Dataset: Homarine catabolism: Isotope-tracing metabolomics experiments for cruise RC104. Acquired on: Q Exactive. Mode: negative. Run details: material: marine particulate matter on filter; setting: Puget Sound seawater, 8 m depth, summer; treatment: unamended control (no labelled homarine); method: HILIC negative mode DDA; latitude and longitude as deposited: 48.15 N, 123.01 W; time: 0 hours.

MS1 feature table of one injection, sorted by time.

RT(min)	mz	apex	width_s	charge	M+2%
15.34	118.003	1.4e4	81	-	-
15.34	203.928	1.1e4	16	-	-
15.36	98.948	2.3e4	36	-	-
15.36	274.922	1.2e4	15	-	-
15.38	131.035	5.5e4	10	-	-
15.38	175.062	3.6e4	21	-	-
15.38	89.013	1.6e4	68	-	-
15.38	135.066	1.3e4	22	-	-
15.40	61.115	5.6e4	18	-	-
15.40	211.278	3.3e4	26	-	-
15.40	184.062	1.3e4	9	-	-
15.40	300.924	1.3e4	20	-	-
15.43	61.017	5.8e4	9	-	-
15.43	141.000	5.4e4	6	-	-
15.43	212.024	1.5e4	42	-	-
15.43	248.973	1.3e4	11	-	-
15.43	90.932	1.2e4	49	-	-
15.43	160.953	1.2e4	11	-	-
15.43	211.786	1.1e4	35	-	-
15.44	61.017	7.3e4	5	-	-
15.44	211.911	3.3e4	10	-	-
15.44	212.123	1.7e4	59	-	-
15.46	144.056	2.6e4	11	-	-
15.46	73.028	2.0e4	16	-	-
15.46	119.060	1.8e4	34	-	-
15.51	240.870	1.4e4	17	-	-
15.53	386.033	1.3e4	15	-	-
15.55	61.017	6.2e4	7	-	-
15.55	105.935	2.1e4	32	-	-
15.55	306.899	1.5e4	10	-	-
15.55	179.941	1.1e4	9	-	-
15.60	61.115	5.8e4	6	-	-
15.60	66.008	3.7e4	6	-	-
15.60	61.025	1.7e4	64	-	-
15.60	84.019	1.6e4	51	-	-
15.60	117.091	1.4e4	18	-	-
15.60	78.958	1.3e4	56	-	-
15.60	191.093	1.3e4	40	-	-
15.60	193.072	1.2e4	9	-	-
15.60	137.046	1.1e4	32	-	-
15.62	63.991	1.4e4	51	-	-
15.62	264.412	1.3e4	11	-	-
15.64	194.930	3.4e4	26	-	-
15.64	220.916	1.7e4	13	-	-
15.64	95.975	1.4e4	39	-	-
15.66	116.034	1.6e4	43	-	-
15.66	253.902	1.4e4	32	-	-
15.68	112.039	1.3e4	54	-	-
15.68	135.066	1.2e4	24	-	-
15.68	273.925	1.1e4	25	-	-
15.71	61.017	6.6e4	4	-	-
15.71	131.035	5.5e4	7	-	-
15.71	150.958	4.6e4	37	-	-
15.71	211.911	3.1e4	7	-	-
15.71	316.901	1.4e4	46	-	-
15.73	201.077	1.5e4	28	-	-
15.73	203.928	1.3e4	18	-	-
15.75	138.936	1.2e4	26	-	-
15.77	61.998	2.3e4	38	-	-
15.77	122.966	1.6e4	38	-	-
15.77	250.922	1.5e4	7	-	-
15.77	290.922	1.5e4	23	-	-
15.77	274.944	1.4e4	18	-	-
15.77	262.413	1.1e4	17	-	-
15.77	157.010	1.1e4	9	-	-
15.80	61.017	7.2e4	6	-	-
15.80	212.131	3.4e4	21	-	-
15.80	121.028	2.8e4	39	-	-
15.80	293.176	1.4e4	54	-	-
15.81	212.025	1.8e4	42	-	-
15.81	104.024	1.4e4	29	-	-
15.81	221.154	1.2e4	11	-	-
15.83	211.277	3.3e4	7	-	-
15.83	288.958	1.4e4	21	-	-
15.83	61.003	1.3e4	15	-	-
15.83	306.899	1.1e4	9	-	-
15.85	261.913	1.5e4	28	-	-
15.85	212.877	1.2e4	7	-	-
15.87	61.036	3.4e4	14	-	-
15.87	119.024	2.6e4	5	-	-
15.87	212.123	2.0e4	25	-	-
15.87	212.362	1.1e4	21	-	-
15.87	96.983	1.1e4	45	-	-
15.87	158.046	1.1e4	28	-	-
15.87	184.062	1.1e4	28	-	-
15.89	75.007	5.8e4	22	-	-
15.89	94.003	1.7e4	29	-	-
15.89	232.924	1.2e4	12	-	-
15.89	61.004	1.2e4	19	-	-
15.89	211.786	1.2e4	11	-	-
15.89	187.930	1.2e4	8	-	-
15.89	141.029	1.1e4	15	-	-
15.89	158.016	1.1e4	15	-	-
15.92	61.115	8.2e4	14	-	-
15.92	262.901	1.7e4	33	-	-
15.92	136.948	1.5e4	11	-	-
15.94	212.874	4.6e4	8	-	-
15.94	211.279	4.6e4	8	-	-
15.94	220.916	1.1e4	11	-	-
15.96	61.115	7.8e4	14	-	-
15.96	111.019	3.2e4	53	-	-
16.00	125.898	1.2e4	26	-	-
16.02	293.176	1.9e4	85	-	-
16.02	115.050	1.2e4	73	-	-
16.06	211.911	4.0e4	24	-	-
16.06	118.008	1.2e4	25	-	-
16.08	61.036	2.6e4	25	-	-
16.08	275.891	1.6e4	29	-	-
16.08	274.921	1.4e4	21	-	-
16.08	322.918	1.4e4	126	-	-
16.08	211.786	1.3e4	6	-	-
16.08	174.077	1.1e4	24	-	-
16.13	221.154	1.4e4	17	-	-
16.13	203.093	1.1e4	14	-	-
16.15	134.960	2.7e4	89	-	-
16.15	100.945	1.3e4	10	-	-
16.17	212.236	3.5e4	7	-	-
16.17	117.091	1.2e4	31	-	-
16.19	338.895	1.4e4	21	-	-
16.19	63.991	1.2e4	15	-	-
16.19	199.937	1.1e4	10	-	-
16.21	61.014	1.7e4	56	-	-
16.21	274.909	1.5e4	41	-	-
16.21	265.910	1.5e4	32	-	-
16.21	220.944	1.3e4	15	-	-
16.21	203.928	1.3e4	7	-	-
16.21	273.925	1.2e4	24	-	-
16.23	141.000	7.3e4	51	-	-
16.23	283.880	2.3e4	13	-	-
16.25	61.115	7.1e4	8	-	-
16.25	131.035	5.8e4	11	-	-
16.25	162.066	4.7e4	6	-	-
16.25	190.072	1.9e4	35	-	-
16.25	133.059	1.8e4	33	-	-
16.25	253.902	1.7e4	29	-	-
16.25	290.922	1.5e4	35	-	-
16.25	184.006	1.4e4	9	-	-
16.25	158.046	1.1e4	24	-	-
16.25	248.965	1.1e4	50	-	-
16.27	262.413	1.7e4	21	-	-
16.27	134.985	1.3e4	22	-	-
16.30	212.017	3.5e4	38	-	-
16.30	187.930	1.9e4	15	-	-
16.30	271.900	1.9e4	39	-	-
16.30	61.008	1.2e4	10	-	-
16.32	156.938	1.5e4	27	-	-
16.32	232.964	1.3e4	23	-	-
16.32	295.887	1.3e4	14	-	-
16.34	99.924	3.5e4	73	-	-
16.34	157.011	1.8e4	24	-	-
16.34	191.056	1.4e4	13	-	-
16.36	214.933	3.4e4	114	-	-
16.36	143.914	3.3e4	100	-	-
16.36	143.107	3.3e4	100	-	-
16.38	257.947	1.7e4	23	-	-
16.40	206.162	1.6e4	133	-	-
16.40	84.019	1.3e4	11	-	-
16.40	211.786	1.1e4	20	-	-
16.42	211.279	4.3e4	6	-	-
16.42	61.036	2.0e4	26	-	-
16.44	61.115	8.1e4	7	-	-
16.44	237.124	1.6e4	17	-	-
16.44	261.913	1.6e4	35	-	-
16.44	340.916	1.2e4	14	-	-
16.46	220.916	2.1e4	50	-	-
16.46	298.903	1.7e4	62	-	-
16.46	120.019	1.2e4	20	-	-
16.48	61.998	2.5e4	8	-	-
16.51	211.278	4.4e4	9	-	-
16.51	125.899	1.3e4	21	-	-
16.53	166.053	4.7e4	241	-	-
16.53	117.927	2.3e4	21	-	-
16.53	61.019	2.0e4	17	-	-
16.53	61.026	1.5e4	29	-	-
16.53	114.933	1.4e4	40	-	-
16.53	90.932	1.3e4	64	-	-
16.53	96.983	1.2e4	32	-	-
16.55	212.018	3.5e4	41	-	-
16.55	201.077	1.9e4	20	-	-
16.55	102.987	1.4e4	40	-	-
16.55	183.067	1.2e4	20	-	-
16.57	94.003	1.6e4	10	-	-
16.57	184.062	1.5e4	7	-	-
16.57	288.958	1.4e4	50	-	-
16.57	61.026	1.4e4	10	-	-
16.57	221.154	1.2e4	28	-	-
16.58	165.018	2.6e4	15	-	-
16.58	109.076	2.2e4	28	-	-
16.58	215.082	2.0e4	117	-	-
16.58	306.899	1.2e4	17	-	-
16.60	194.969	1.3e4	30	-	-
16.62	76.987	2.6e4	7	-	-
16.62	76.003	1.6e4	10	-	-
16.62	160.953	1.2e4	82	-	-
16.62	93.044	1.2e4	11	-	-
16.62	141.066	1.2e4	15	-	-
16.62	160.062	1.2e4	22	-	-
16.65	209.009	2.4e4	22	-	-
16.65	114.985	1.7e4	57	-	-
16.65	266.940	1.1e4	10	-	-
16.67	150.958	4.9e4	65	-	-
16.67	94.912	2.0e4	20	-	-
16.67	245.913	1.9e4	37	-	-
16.67	212.025	1.8e4	39	-	-
16.67	194.905	1.2e4	39	-	-
16.69	222.914	2.0e4	184	-	-
16.69	295.887	1.9e4	13	-	-
16.72	203.928	1.6e4	24	-	-
16.72	274.944	1.5e4	10	-	-
16.72	274.922	1.5e4	43	-	-
16.72	283.880	1.4e4	8	-	-
16.72	242.921	1.4e4	13	-	-
16.72	61.004	1.1e4	13	-	-
16.74	264.910	1.9e4	28	-	-
16.74	284.267	1.2e4	10	-	-
16.74	135.035	1.1e4	22	-	-
16.76	199.169	1.2e4	119	-	-
16.77	254.912	1.4e4	51	-	-
16.80	235.121	1.9e4	83	-	-
16.80	116.019	1.8e4	36	-	-
16.82	212.237	4.5e4	7	-	-
16.82	304.886	1.4e4	72	-	-
16.84	326.875	1.5e4	18	-	-
16.84	94.040	1.1e4	37	-	-
16.86	66.008	5.8e4	6	-	-
16.86	137.034	3.9e4	35	-	-
16.86	61.036	3.4e4	19	-	-
16.86	200.093	1.7e4	16	-	-
16.86	122.071	1.6e4	24	-	-
16.86	179.056	1.4e4	42	-	-
16.86	132.019	1.2e4	24	-	-
16.86	204.088	1.2e4	11	-	-
16.86	85.039	1.1e4	24	-	-
16.86	147.030	1.1e4	22	-	-
16.86	99.055	1.1e4	32	-	-
16.88	61.005	1.3e4	22	-	-
16.90	156.938	2.0e4	42	-	-
16.93	61.115	7.4e4	7	-	-
16.93	121.028	2.8e4	15	-	-
16.93	129.054	1.6e4	47	-	-
16.93	275.891	1.6e4	8	-	-
16.93	212.361	1.2e4	12	-	-
16.95	263.911	2.2e4	39	-	-
16.95	253.902	2.1e4	21	-	-
16.95	300.924	1.2e4	13	-	-
16.97	202.073	3.4e4	9	-	-
16.97	148.062	1.5e4	18	-	-
16.97	96.044	1.5e4	11	-	-
16.97	176.082	1.4e4	13	-	-
16.97	115.014	1.3e4	13	-	-
16.97	108.044	1.1e4	15	-	-
16.97	157.010	1.1e4	9	-	-
16.99	171.067	7.7e4	20	-	-
16.99	186.078	5.5e4	9	-	-
16.99	198.078	2.8e4	14	-	-
16.99	161.082	2.2e4	8	-	-
16.99	250.922	1.7e4	24	-	-
16.99	200.093	1.5e4	23	-	-
16.99	125.071	1.5e4	16	-	-
16.99	210.077	1.4e4	10	-	-
16.99	135.019	1.4e4	14	-	-
16.99	284.267	1.3e4	26	-	-
16.99	180.077	1.2e4	7	-	-
16.99	199.073	1.1e4	16	-	-
17.02	104.024	2.2e4	24	-	-
17.04	61.002	1.3e4	22	-	-
17.06	316.901	1.8e4	71	-	-
17.06	205.073	1.4e4	8	-	-
17.08	211.279	4.6e4	5	-	-
17.08	265.909	1.7e4	27	-	-
17.08	274.922	1.4e4	19	-	-
17.10	211.066	1.5e4	18	-	-
17.10	136.978	1.5e4	36	-	-
17.10	212.025	1.5e4	54	-	-
17.10	118.003	1.5e4	31	-	-
17.10	128.034	1.2e4	22	-	-
17.12	211.911	4.3e4	19	-	-
17.12	230.954	1.3e4	5	-	-
17.14	141.000	6.6e4	46	-	-
17.14	264.412	1.8e4	17	-	-
17.14	112.936	1.5e4	18	-	-
17.16	211.279	4.0e4	18	-	-
17.16	273.925	1.4e4	46	-	-
17.16	134.985	1.3e4	9	-	-
17.19	256.890	1.6e4	87	-	-
17.19	158.016	1.1e4	36	-	-
17.20	150.958	5.3e4	44	-	-
17.20	121.028	2.2e4	7	-	-
17.20	232.924	1.9e4	21	-	-
17.20	132.019	1.6e4	20	-	-
17.20	295.887	1.6e4	30	-	-
17.20	248.965	1.6e4	50	-	-
17.20	337.872	1.3e4	8	-	-
17.20	204.088	1.1e4	18	-	-
17.23	103.997	1.8e4	27	-	-
17.23	270.065	1.8e4	195	-	-
17.23	187.930	1.3e4	11	-	-
17.25	220.944	1.9e4	24	-	-
17.25	210.078	1.6e4	16	-	-
17.25	199.938	1.6e4	10	-	-
17.25	142.040	1.3e4	44	-	-
17.25	160.953	1.2e4	15	-	-
17.27	89.013	2.7e4	17	-	-
17.27	188.057	1.8e4	41	-	-
17.27	194.969	1.1e4	23	-	-
17.29	212.132	3.0e4	11	-	-
17.29	160.948	1.6e4	12	-	-
17.29	203.936	1.2e4	10	-	-
17.32	257.947	2.0e4	54	-	-
17.32	78.958	1.6e4	10	-	-
17.32	90.975	1.5e4	33	-	-
17.33	280.905	2.1e4	59	-	-
17.33	271.900	1.6e4	12	-	-
17.33	92.959	1.3e4	35	-	-
17.33	338.896	1.2e4	6	-	-
17.35	124.050	8.2e4	40	-	-
17.35	61.016	7.9e4	8	-	-
17.35	108.019	7.7e4	6	-	-
17.35	125.034	6.8e4	28	-	-
17.35	162.066	5.8e4	50	-	-
17.35	65.997	4.5e4	6	-	-
17.35	96.055	4.4e4	37	-	-
17.35	187.062	4.1e4	6	-	-
17.35	212.017	3.9e4	31	-	-
17.35	108.055	3.6e4	12	-	-
17.35	139.050	3.0e4	12	-	-
17.35	112.039	2.9e4	8	-	-
17.35	191.057	2.1e4	39	-	-
17.35	228.088	2.0e4	35	-	-
17.35	191.093	1.8e4	33	-	-
17.35	84.044	1.7e4	6	-	-
17.35	274.944	1.3e4	36	-	-
17.38	147.066	8.0e4	6	-	-
17.38	97.039	7.4e4	70	-	-
17.38	66.008	6.4e4	5	-	-
17.38	211.912	6.2e4	6	-	-
17.38	121.039	6.2e4	51	-	-
17.38	149.046	5.8e4	13	-	-
17.38	146.071	5.2e4	9	-	-
17.38	138.066	5.2e4	60	-	-
17.38	111.019	5.2e4	13	-	-
17.38	137.034	4.4e4	32	-	-
17.38	189.077	4.4e4	34	-	-
17.38	173.046	4.2e4	10	-	-
17.38	110.043	4.2e4	7	-	-
17.38	138.030	3.4e4	42	-	-
17.38	173.082	3.1e4	42	-	-
17.38	135.030	2.9e4	5	-	-
17.38	166.061	2.9e4	27	-	-
17.38	150.030	2.6e4	19	-	-
17.38	185.082	2.4e4	35	-	-
17.38	261.913	2.2e4	18	-	-
17.38	160.062	2.2e4	13	-	-
17.38	158.046	2.2e4	12	-	-
17.38	146.054	2.1e4	23	-	-
17.38	135.066	2.1e4	7	-	-
17.38	203.928	1.8e4	5	-	-
17.38	203.093	1.8e4	13	-	-
17.38	162.030	1.6e4	23	-	-
17.38	164.065	1.4e4	7	-	-
17.38	79.029	1.2e4	6	-	-
17.38	221.154	1.2e4	5	-	-
17.38	216.075	1.2e4	18	-	-
17.38	167.056	1.2e4	11	-	-
17.38	168.040	1.1e4	16	-	-
17.38	177.041	1.1e4	13	-	-
17.40	235.121	1.8e4	22	-	-
17.40	212.124	1.6e4	15	-	-
17.40	200.953	1.2e4	34	-	-
17.40	176.082	1.1e4	15	-	-
17.42	198.955	4.0e4	57	-	-
17.45	141.000	7.0e4	41	-	-
17.45	121.028	3.1e4	13	-	-
17.45	147.030	2.1e4	30	-	-
17.45	134.985	1.2e4	13	-	-
17.45	90.964	1.2e4	31	-	-
17.45	61.008	1.1e4	24	-	-
17.49	61.998	3.3e4	59	-	-
17.49	73.028	3.1e4	38	-	-
17.49	245.913	2.4e4	16	-	-
17.49	316.901	2.2e4	71	-	-
17.49	228.069	2.0e4	32	-	-
17.49	61.026	1.7e4	15	-	-
17.49	318.886	1.1e4	11	-	-
17.49	82.048	1.1e4	19	-	-
17.51	212.131	3.8e4	38	-	-
17.51	67.029	2.2e4	20	-	-
17.51	184.006	1.4e4	59	-	-
17.51	148.062	1.1e4	16	-	-
17.53	144.056	3.7e4	15	-	-
17.53	238.948	2.9e4	147	-	-
17.53	314.881	2.3e4	18	-	-
17.53	116.034	1.9e4	31	-	-
17.53	199.169	1.6e4	90	-	-
17.53	288.958	1.4e4	50	-	-
17.53	136.948	1.1e4	14	-	-
17.55	99.019	6.0e4	56	-	-
17.55	101.034	2.9e4	30	-	-
17.55	76.003	1.4e4	11	-	-
17.55	62.993	1.3e4	16	-	-
